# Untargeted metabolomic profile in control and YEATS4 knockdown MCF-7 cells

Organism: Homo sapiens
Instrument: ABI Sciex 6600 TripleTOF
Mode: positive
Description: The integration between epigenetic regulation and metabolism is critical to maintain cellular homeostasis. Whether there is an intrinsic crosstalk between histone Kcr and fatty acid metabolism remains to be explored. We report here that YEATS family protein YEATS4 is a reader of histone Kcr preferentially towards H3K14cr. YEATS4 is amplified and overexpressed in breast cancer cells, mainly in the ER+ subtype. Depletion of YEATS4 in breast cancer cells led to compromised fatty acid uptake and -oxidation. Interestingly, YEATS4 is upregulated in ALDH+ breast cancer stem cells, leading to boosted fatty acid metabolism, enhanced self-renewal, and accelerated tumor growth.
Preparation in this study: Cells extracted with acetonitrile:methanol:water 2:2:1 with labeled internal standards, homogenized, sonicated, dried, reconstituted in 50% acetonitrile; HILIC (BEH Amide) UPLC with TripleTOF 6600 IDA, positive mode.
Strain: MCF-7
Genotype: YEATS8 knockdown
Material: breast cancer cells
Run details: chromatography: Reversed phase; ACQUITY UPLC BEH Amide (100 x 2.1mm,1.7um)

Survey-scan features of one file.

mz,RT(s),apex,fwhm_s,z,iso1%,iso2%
536.132,393,5.3e3,4,-,-,-
260.062,393,4.0e3,4,-,-,-
634.356,393,3.9e3,8,1,40,16
373.186,393,2.5e3,3,-,-,-
558.115,393,2.1e3,3,-,-,-
241.137,393,1.9e3,4,-,-,-
355.948,393,1.8e3,21,-,-,-
498.285,393,1.6e3,4,-,-,-
282.045,393,1.5e3,3,-,-,-
479.196,393,1.5e3,3,-,-,-
1181.078,393,1.5e3,3,1,86,-
242.051,393,1.5e3,2,-,-,-
316.162,393,1.1e4,3,1,14,-
399.203,393,9.6e3,4,1,22,-
249.117,393,4.8e3,4,-,-,-
600.321,393,4.0e3,4,-,-,-
298.112,393,2.8e3,6,-,-,-
445.171,393,2.3e3,3,-,-,-
638.282,393,2.0e3,4,1,33,-
582.272,393,1.5e3,3,-,-,-
417.225,394,5.7e3,5,-,-,-
353.949,394,4.0e3,24,-,-,-
236.649,394,3.7e3,4,-,-,-
560.295,394,1.8e3,4,-,-,-
177.039,395,1.4e4,14,-,-,-
345.097,395,7.2e3,9,-,-,-
204.094,395,4.9e3,5,-,-,-
359.170,395,4.5e3,4,1,15,-
373.094,395,4.1e3,3,-,-,-
342.179,395,3.4e3,5,-,-,-
131.965,395,3.1e3,25,-,-,-
355.106,395,3.0e3,6,-,-,-
444.263,395,3.0e3,4,-,-,-
548.297,395,2.7e3,4,2,51,-
474.277,395,2.6e3,10,-,-,-
412.714,395,2.4e3,5,2,61,-
361.071,395,2.1e3,10,-,-,-
1095.590,395,2.0e3,4,1,72,-
186.082,395,2.0e3,5,-,-,-
435.103,395,1.9e3,5,-,-,-
182.086,395,1.6e3,30,-,-,-
451.077,395,1.6e3,5,-,-,-
373.224,396,6.4e3,3,1,27,-
387.167,396,4.9e3,3,-,-,-
363.166,396,3.9e3,3,1,18,-
488.258,396,2.8e3,3,1,51,-
409.151,396,1.9e3,3,-,-,-
169.139,396,1.9e3,24,-,-,-
222.062,396,1.5e3,5,-,-,-
419.205,396,7.0e3,3,-,-,-
388.210,396,4.2e3,3,-,-,-
733.323,396,2.6e3,4,-,-,-
399.160,396,2.3e3,7,-,-,-
311.102,396,2.2e3,18,-,-,-
673.390,396,2.1e3,5,1,41,-
786.224,396,1.8e3,3,-,-,-
323.114,396,1.7e3,22,-,-,-
1047.629,396,1.6e3,4,3,141,-
960.457,397,1.5e4,4,1,38,12
276.177,397,1.4e4,4,1,13,-
332.088,397,9.7e3,9,-,-,-
286.151,397,4.7e3,5,1,20,-
249.105,397,3.8e3,3,-,-,-
225.215,397,3.7e3,22,-,-,-
982.440,397,3.7e3,4,1,48,-
473.778,397,2.8e3,12,1,16,-
455.242,397,2.5e3,6,-,-,-
669.347,397,1.9e3,4,-,-,-
529.327,397,1.7e3,6,-,-,-
560.101,398,7.4e3,4,1,24,-
302.147,398,7.2e3,6,1,18,-
808.431,398,4.9e3,5,-,-,-
210.094,398,4.3e3,5,-,-,-
317.206,398,2.9e3,6,-,-,-
909.482,398,2.3e3,8,1,58,27
507.287,398,1.9e3,4,-,-,-
433.209,398,1.9e3,4,-,-,-
129.070,398,1.6e3,15,-,-,-
262.161,399,1.3e4,5,-,-,-
602.256,399,7.3e3,3,1,28,-
274.113,399,5.1e3,9,-,-,-
275.146,399,3.8e3,3,-,-,-
486.245,399,3.1e3,5,-,-,-
1060.600,399,2.9e3,5,1,53,-
304.199,399,1.6e3,4,-,-,-
324.129,399,1.5e3,8,-,-,-
347.216,399,1.5e3,8,-,-,-
361.185,399,1.2e4,3,-,-,-
205.092,399,1.0e4,9,-,-,-
530.803,399,7.7e3,4,2,64,-
250.996,399,4.3e3,27,-,-,-
248.170,399,2.7e3,5,-,-,-
187.078,399,2.3e3,3,-,-,-
470.279,399,2.0e3,5,1,28,-
385.186,400,1.5e4,4,1,21,-
666.160,400,1.3e4,4,1,19,8
244.174,400,3.8e3,5,-,-,-
300.167,400,2.9e3,7,-,-,-
514.282,400,1.5e3,3,1,45,-
375.130,401,6.3e3,3,-,-,-
